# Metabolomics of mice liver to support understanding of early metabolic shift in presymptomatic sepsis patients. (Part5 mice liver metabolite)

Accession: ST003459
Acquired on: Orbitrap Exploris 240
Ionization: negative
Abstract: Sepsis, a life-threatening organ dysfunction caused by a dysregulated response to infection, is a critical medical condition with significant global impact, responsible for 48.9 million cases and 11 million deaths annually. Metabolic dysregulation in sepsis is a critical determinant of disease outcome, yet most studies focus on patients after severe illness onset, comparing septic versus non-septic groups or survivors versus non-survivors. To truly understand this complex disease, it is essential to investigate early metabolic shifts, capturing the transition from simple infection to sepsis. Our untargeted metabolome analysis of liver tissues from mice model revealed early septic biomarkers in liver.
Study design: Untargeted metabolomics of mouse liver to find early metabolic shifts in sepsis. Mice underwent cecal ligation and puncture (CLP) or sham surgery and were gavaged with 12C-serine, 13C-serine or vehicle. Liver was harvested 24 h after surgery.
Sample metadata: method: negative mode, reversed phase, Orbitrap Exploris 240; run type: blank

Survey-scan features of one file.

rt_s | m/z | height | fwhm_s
528 | 134.915 | 2.5e4 | 5
529 | 456.304 | 1.1e5 | 3
529 | 761.198 | 1.0e5 | 4
529 | 793.135 | 9.8e4 | 3
529 | 620.223 | 9.6e4 | 4
529 | 715.201 | 9.2e4 | 3
529 | 647.205 | 9.1e4 | 4
529 | 724.486 | 8.8e4 | 3
529 | 410.300 | 8.6e4 | 3
529 | 102.934 | 8.1e4 | 8
529 | 692.204 | 8.1e4 | 4
529 | 565.239 | 7.9e4 | 4
529 | 923.543 | 7.6e4 | 3
529 | 573.218 | 7.5e4 | 4
529 | 615.194 | 7.4e4 | 3
529 | 598.240 | 7.0e4 | 3
529 | 501.202 | 6.9e4 | 3
529 | 683.255 | 6.7e4 | 5
529 | 572.148 | 6.7e4 | 3
529 | 647.132 | 6.3e4 | 3
529 | 913.586 | 6.2e4 | 3
529 | 687.193 | 6.2e4 | 3
529 | 544.204 | 6.1e4 | 5
529 | 611.156 | 4.7e4 | 3
529 | 141.936 | 4.3e4 | 41
529 | 555.196 | 4.2e4 | 3
529 | 655.166 | 4.1e4 | 3
529 | 557.199 | 3.9e4 | 3
529 | 336.846 | 3.8e4 | 10
529 | 574.144 | 3.8e4 | 3
529 | 75.009 | 3.5e4 | 8
529 | 417.848 | 3.5e4 | 9
529 | 190.923 | 3.5e4 | 5
529 | 803.092 | 3.4e4 | 3
529 | 609.251 | 1.1e5 | 4
529 | 92.920 | 9.6e4 | 6
529 | 110.976 | 9.3e4 | 6
529 | 703.166 | 9.2e4 | 3
529 | 542.247 | 8.6e4 | 3
529 | 677.238 | 7.7e4 | 4
529 | 217.952 | 7.6e4 | 7
529 | 469.264 | 7.4e4 | 3
529 | 442.167 | 6.0e4 | 3
529 | 101.981 | 5.8e4 | 10
529 | 649.131 | 5.3e4 | 3
529 | 633.227 | 5.3e4 | 3
529 | 297.925 | 4.5e4 | 50
529 | 755.181 | 4.4e4 | 3
529 | 340.203 | 4.0e4 | 9
529 | 186.114 | 3.8e4 | 11
529 | 293.178 | 3.7e4 | 5
529 | 202.929 | 3.6e4 | 15
530 | 455.188 | 7.1e4 | 3
530 | 393.250 | 7.0e4 | 4
530 | 175.942 | 5.6e4 | 46
530 | 257.919 | 5.5e4 | 87
530 | 171.947 | 5.2e4 | 14
530 | 178.904 | 4.4e4 | 72
530 | 187.098 | 4.1e4 | 23
531 | 472.109 | 1.1e5 | 4
531 | 114.949 | 4.3e4 | 11
531 | 290.890 | 3.6e4 | 13
531 | 321.872 | 3.5e4 | 15
531 | 344.864 | 3.3e4 | 29
531 | 394.152 | 1.1e5 | 3
531 | 445.149 | 7.9e4 | 3
531 | 474.106 | 6.4e4 | 3
531 | 155.897 | 5.4e4 | 35
531 | 238.858 | 4.7e4 | 26
531 | 94.917 | 3.3e4 | 3
531 | 174.865 | 2.8e4 | 5
531 | 348.839 | 2.7e4 | 3
532 | 377.161 | 9.7e4 | 3
532 | 616.768 | 5.1e4 | 4
532 | 619.767 | 4.6e4 | 19
532 | 573.789 | 4.1e4 | 8
532 | 608.735 | 2.9e4 | 5
532 | 102.957 | 3.1e4 | 4
532 | 266.896 | 2.9e4 | 5
532 | 236.920 | 2.4e4 | 5
533 | 102.934 | 7.5e4 | 6
533 | 426.829 | 3.8e4 | 3
533 | 218.952 | 2.5e4 | 11
534 | 462.878 | 7.3e4 | 7
534 | 458.862 | 3.2e4 | 6
534 | 136.906 | 2.7e4 | 7
534 | 112.988 | 5.6e4 | 8
534 | 754.740 | 5.1e4 | 65
534 | 251.938 | 3.3e4 | 7
534 | 483.792 | 3.3e4 | 9
534 | 216.870 | 3.0e4 | 11
534 | 314.848 | 2.6e4 | 5
535 | 204.018 | 5.7e4 | 68
535 | 474.781 | 4.1e4 | 24
535 | 738.768 | 3.6e4 | 5
535 | 678.797 | 2.9e4 | 9
535 | 860.679 | 2.4e4 | 7
536 | 544.998 | 8.3e4 | 3
536 | 654.805 | 3.5e4 | 16
536 | 223.951 | 3.3e4 | 13
536 | 517.779 | 3.2e4 | 6
536 | 276.896 | 2.6e4 | 3
536 | 124.891 | 3.7e4 | 9
536 | 159.887 | 3.0e4 | 14
536 | 146.884 | 2.5e4 | 5
537 | 447.144 | 1.2e5 | 6
537 | 457.099 | 1.1e5 | 6
537 | 661.062 | 6.1e4 | 7
537 | 271.874 | 4.2e4 | 11
537 | 515.131 | 4.2e4 | 5
537 | 489.825 | 4.2e4 | 12
537 | 221.940 | 3.1e4 | 7
537 | 330.827 | 2.5e4 | 6
538 | 396.146 | 1.1e5 | 6
538 | 102.934 | 7.1e4 | 3
538 | 593.074 | 6.4e4 | 5
538 | 498.103 | 5.6e4 | 5
538 | 269.877 | 5.5e4 | 9
538 | 159.008 | 4.7e4 | 5
538 | 209.919 | 4.2e4 | 10
538 | 231.871 | 4.0e4 | 50
538 | 657.749 | 3.6e4 | 19
538 | 292.883 | 3.5e4 | 6
538 | 793.691 | 3.4e4 | 7
538 | 158.893 | 3.3e4 | 6
538 | 221.842 | 3.3e4 | 24
538 | 214.880 | 3.2e4 | 10
538 | 320.834 | 2.9e4 | 7
538 | 488.808 | 2.9e4 | 5
538 | 519.779 | 2.8e4 | 10
538 | 156.895 | 2.6e4 | 11
538 | 233.861 | 1.0e5 | 65
538 | 525.087 | 8.6e4 | 6
538 | 191.932 | 5.4e4 | 23
538 | 205.883 | 4.9e4 | 22
538 | 305.860 | 4.1e4 | 19
538 | 323.169 | 3.5e4 | 5
538 | 182.902 | 3.3e4 | 8
538 | 121.923 | 3.3e4 | 11
538 | 190.923 | 3.2e4 | 7
538 | 215.862 | 3.2e4 | 31
538 | 188.888 | 2.9e4 | 15
538 | 176.949 | 2.8e4 | 4
538 | 405.849 | 2.8e4 | 7
538 | 162.934 | 2.4e4 | 5
539 | 212.921 | 4.4e4 | 14
539 | 507.876 | 4.0e4 | 9
539 | 394.817 | 3.5e4 | 9
539 | 617.768 | 3.4e4 | 8
539 | 261.881 | 3.0e4 | 9
539 | 348.839 | 2.8e4 | 6
540 | 673.742 | 3.7e4 | 7
540 | 189.940 | 3.5e4 | 20
540 | 285.853 | 3.4e4 | 12
540 | 240.855 | 2.8e4 | 4
540 | 333.865 | 2.4e4 | 7
540 | 293.179 | 5.3e4 | 14
540 | 778.711 | 3.3e4 | 10
540 | 251.914 | 3.2e4 | 7
540 | 132.923 | 3.0e4 | 5
540 | 496.790 | 2.9e4 | 7
540 | 274.960 | 2.5e4 | 5
540 | 147.935 | 2.5e4 | 7
541 | 127.942 | 5.6e4 | 23
541 | 410.812 | 5.5e4 | 12
541 | 186.934 | 3.8e4 | 22
541 | 518.830 | 3.7e4 | 12
541 | 173.876 | 3.3e4 | 3
541 | 199.894 | 3.1e4 | 7
541 | 538.802 | 2.8e4 | 12
542 | 166.994 | 3.5e4 | 5
542 | 690.749 | 3.0e4 | 8
542 | 576.862 | 3.0e4 | 9
542 | 340.203 | 2.4e4 | 9
542 | 223.901 | 1.1e5 | 13
542 | 151.884 | 6.9e4 | 78
542 | 256.868 | 3.3e4 | 13
542 | 288.936 | 2.8e4 | 9
543 | 538.826 | 3.5e4 | 17
543 | 403.850 | 3.3e4 | 17
543 | 324.908 | 3.1e4 | 28
543 | 522.776 | 2.9e4 | 11
543 | 321.872 | 2.8e4 | 11
543 | 343.893 | 2.7e4 | 7
544 | 400.069 | 8.7e4 | 3
544 | 431.107 | 6.8e4 | 3
544 | 421.188 | 6.4e4 | 3
544 | 421.078 | 6.4e4 | 3
544 | 489.175 | 4.9e4 | 3
544 | 438.178 | 4.7e4 | 3
544 | 227.902 | 4.1e4 | 24
544 | 256.921 | 3.1e4 | 11
544 | 261.864 | 2.7e4 | 5
544 | 193.997 | 2.6e4 | 3
544 | 508.086 | 5.8e4 | 3
544 | 510.083 | 5.0e4 | 3
544 | 484.136 | 4.1e4 | 3
544 | 492.167 | 3.8e4 | 3
544 | 89.941 | 3.4e4 | 12
544 | 336.846 | 2.8e4 | 5
544 | 126.905 | 2.6e4 | 11
545 | 482.138 | 1.2e5 | 5
545 | 550.126 | 8.3e4 | 4
545 | 102.933 | 7.0e4 | 9
545 | 738.022 | 7.0e4 | 5
545 | 417.208 | 6.2e4 | 4
545 | 383.221 | 6.0e4 | 3
545 | 434.137 | 5.9e4 | 4
545 | 490.168 | 5.4e4 | 4
545 | 444.166 | 5.0e4 | 3
545 | 266.896 | 4.7e4 | 15
545 | 402.867 | 4.5e4 | 41
545 | 480.140 | 4.1e4 | 4
545 | 390.872 | 3.7e4 | 25
545 | 147.942 | 3.6e4 | 24
545 | 214.926 | 3.6e4 | 7
545 | 582.136 | 3.2e4 | 3
545 | 499.130 | 3.2e4 | 3
545 | 179.903 | 2.6e4 | 7
546 | 455.188 | 7.1e4 | 6
546 | 508.135 | 4.7e4 | 3
546 | 325.907 | 4.0e4 | 5
546 | 463.890 | 3.9e4 | 12
546 | 517.780 | 3.9e4 | 8
546 | 624.707 | 3.7e4 | 8
546 | 152.978 | 3.5e4 | 9
546 | 541.824 | 3.4e4 | 24
546 | 385.164 | 2.7e4 | 13
546 | 276.896 | 2.5e4 | 8
546 | 147.947 | 5.9e4 | 49
546 | 384.874 | 4.4e4 | 18
546 | 131.944 | 3.2e4 | 14
547 | 219.951 | 1.0e5 | 17
547 | 417.849 | 3.9e4 | 13
547 | 216.870 | 3.8e4 | 7
548 | 314.848 | 4.3e4 | 8
548 | 573.789 | 3.5e4 | 7
548 | 263.866 | 3.0e4 | 20
548 | 181.907 | 2.7e4 | 13
548 | 443.332 | 1.2e5 | 4
548 | 532.220 | 6.6e4 | 3
548 | 542.249 | 5.8e4 | 3
548 | 162.933 | 3.3e4 | 7
548 | 159.008 | 2.9e4 | 13
548 | 260.902 | 2.9e4 | 7
548 | 160.893 | 2.7e4 | 5
549 | 410.812 | 4.1e4 | 6
549 | 522.193 | 3.8e4 | 5
549 | 130.984 | 3.5e4 | 20
550 | 102.934 | 8.2e4 | 5
550 | 511.828 | 6.8e4 | 18
550 | 224.909 | 4.3e4 | 24
550 | 318.798 | 3.5e4 | 9
550 | 357.922 | 3.4e4 | 11
550 | 124.891 | 3.3e4 | 11
550 | 274.960 | 3.2e4 | 7
550 | 556.720 | 2.8e4 | 7
550 | 123.911 | 2.4e4 | 7
550 | 340.854 | 1.2e5 | 203
550 | 506.204 | 1.1e5 | 3
550 | 557.202 | 9.7e4 | 4
550 | 567.157 | 8.1e4 | 3
550 | 87.925 | 3.8e4 | 19
550 | 669.749 | 3.6e4 | 7
550 | 225.890 | 3.3e4 | 11
550 | 271.874 | 3.1e4 | 5
550 | 630.765 | 3.1e4 | 9
550 | 259.919 | 3.0e4 | 11
550 | 199.894 | 2.9e4 | 4
550 | 240.855 | 2.9e4 | 7
550 | 464.163 | 2.6e4 | 6
551 | 165.844 | 5.1e4 | 26
551 | 406.121 | 4.6e4 | 7
551 | 83.931 | 4.6e4 | 23
551 | 414.851 | 4.0e4 | 29
551 | 132.923 | 4.0e4 | 5
551 | 519.779 | 3.8e4 | 9
551 | 186.853 | 3.7e4 | 3
551 | 248.922 | 3.7e4 | 18
551 | 766.695 | 3.1e4 | 5
551 | 617.767 | 3.0e4 | 4
551 | 228.897 | 3.0e4 | 11
551 | 673.742 | 3.0e4 | 5
551 | 187.873 | 2.9e4 | 7
551 | 182.902 | 2.6e4 | 10
552 | 210.867 | 6.2e4 | 8
552 | 294.880 | 4.3e4 | 115
552 | 136.984 | 4.1e4 | 36
552 | 141.936 | 3.6e4 | 14
552 | 134.988 | 2.9e4 | 12
552 | 173.876 | 2.8e4 | 7
552 | 251.938 | 2.6e4 | 4
552 | 411.881 | 6.4e4 | 60
552 | 164.836 | 6.1e4 | 11
552 | 477.778 | 3.7e4 | 14
552 | 119.033 | 3.4e4 | 4
552 | 407.879 | 3.3e4 | 34
552 | 394.818 | 3.2e4 | 11
552 | 218.952 | 2.9e4 | 7
552 | 666.842 | 2.9e4 | 5
552 | 187.842 | 2.5e4 | 5
552 | 455.787 | 2.5e4 | 7
553 | 416.150 | 4.4e4 | 5
553 | 271.228 | 4.2e4 | 6
553 | 204.897 | 3.2e4 | 7
554 | 198.932 | 5.0e4 | 27
554 | 152.978 | 3.5e4 | 10
554 | 624.707 | 3.5e4 | 12
554 | 330.899 | 3.2e4 | 34
554 | 619.767 | 5.3e4 | 109
554 | 610.810 | 5.1e4 | 36
554 | 276.896 | 3.1e4 | 12
554 | 672.780 | 3.1e4 | 14
554 | 557.813 | 2.7e4 | 9
554 | 355.849 | 2.7e4 | 7
555 | 102.934 | 7.8e4 | 5
555 | 463.890 | 3.9e4 | 32
555 | 748.724 | 3.7e4 | 12
555 | 365.885 | 2.6e4 | 6
555 | 333.864 | 2.4e4 | 6
555 | 699.962 | 1.1e5 | 3
555 | 520.162 | 9.2e4 | 5
555 | 510.133 | 8.9e4 | 4
555 | 431.107 | 7.8e4 | 5
555 | 564.060 | 6.2e4 | 3
555 | 402.066 | 5.9e4 | 3
555 | 398.887 | 4.2e4 | 12
555 | 472.071 | 4.0e4 | 3
555 | 701.961 | 3.5e4 | 3
555 | 343.893 | 3.3e4 | 11
555 | 500.104 | 3.2e4 | 5
555 | 530.792 | 3.1e4 | 10
555 | 209.928 | 2.6e4 | 7
556 | 418.129 | 1.2e5 | 4
556 | 480.103 | 1.0e5 | 5
556 | 434.049 | 7.5e4 | 3
556 | 470.074 | 6.7e4 | 3
556 | 171.947 | 5.5e4 | 5
556 | 86.947 | 5.0e4 | 5
556 | 490.132 | 4.8e4 | 4
556 | 447.093 | 4.4e4 | 4
556 | 288.936 | 3.9e4 | 107
556 | 452.108 | 3.9e4 | 3
556 | 450.842 | 3.5e4 | 5
556 | 673.743 | 3.1e4 | 3
557 | 278.890 | 5.2e4 | 180
557 | 461.178 | 4.6e4 | 3
557 | 486.117 | 3.8e4 | 3
557 | 181.908 | 2.9e4 | 7
557 | 556.720 | 2.9e4 | 13
557 | 417.849 | 2.8e4 | 7
557 | 94.917 | 2.7e4 | 7
557 | 524.775 | 5.3e4 | 33
557 | 187.097 | 3.3e4 | 11
557 | 191.946 | 2.7e4 | 4
558 | 250.145 | 8.2e4 | 3
558 | 410.812 | 4.5e4 | 8
558 | 690.749 | 3.9e4 | 12
558 | 248.922 | 3.2e4 | 22
558 | 132.923 | 2.7e4 | 5
558 | 612.750 | 2.5e4 | 6
559 | 371.292 | 7.0e4 | 3
559 | 384.874 | 3.9e4 | 6
559 | 159.887 | 3.5e4 | 37
559 | 114.949 | 3.5e4 | 11
559 | 573.788 | 3.4e4 | 12
559 | 340.203 | 3.1e4 | 5
559 | 402.851 | 3.0e4 | 5
559 | 481.792 | 3.0e4 | 4
559 | 147.935 | 2.7e4 | 5
559 | 241.914 | 5.4e4 | 11
559 | 292.883 | 3.4e4 | 7
559 | 187.889 | 3.2e4 | 6
559 | 154.974 | 2.8e4 | 11
560 | 515.823 | 3.8e4 | 7
560 | 426.103 | 3.5e4 | 13
560 | 669.749 | 3.4e4 | 12
560 | 666.842 | 2.6e4 | 3
561 | 126.874 | 5.4e4 | 9
561 | 228.897 | 4.0e4 | 3
561 | 517.779 | 4.0e4 | 11
561 | 793.691 | 3.9e4 | 7
561 | 157.863 | 3.8e4 | 18
561 | 488.778 | 3.4e4 | 7
561 | 330.827 | 2.7e4 | 6
561 | 384.861 | 6.4e4 | 17
561 | 654.806 | 4.0e4 | 6
561 | 507.876 | 2.9e4 | 7
561 | 320.834 | 2.8e4 | 5
562 | 660.824 | 5.7e4 | 130
562 | 305.870 | 4.5e4 | 34
562 | 102.957 | 3.2e4 | 9
562 | 394.818 | 2.7e4 | 5
562 | 591.762 | 2.6e4 | 18
562 | 446.832 | 2.5e4 | 5
563 | 462.878 | 7.6e4 | 18
563 | 738.767 | 4.2e4 | 27
563 | 188.888 | 3.8e4 | 41
563 | 102.933 | 7.5e4 | 10
563 | 544.818 | 4.8e4 | 16
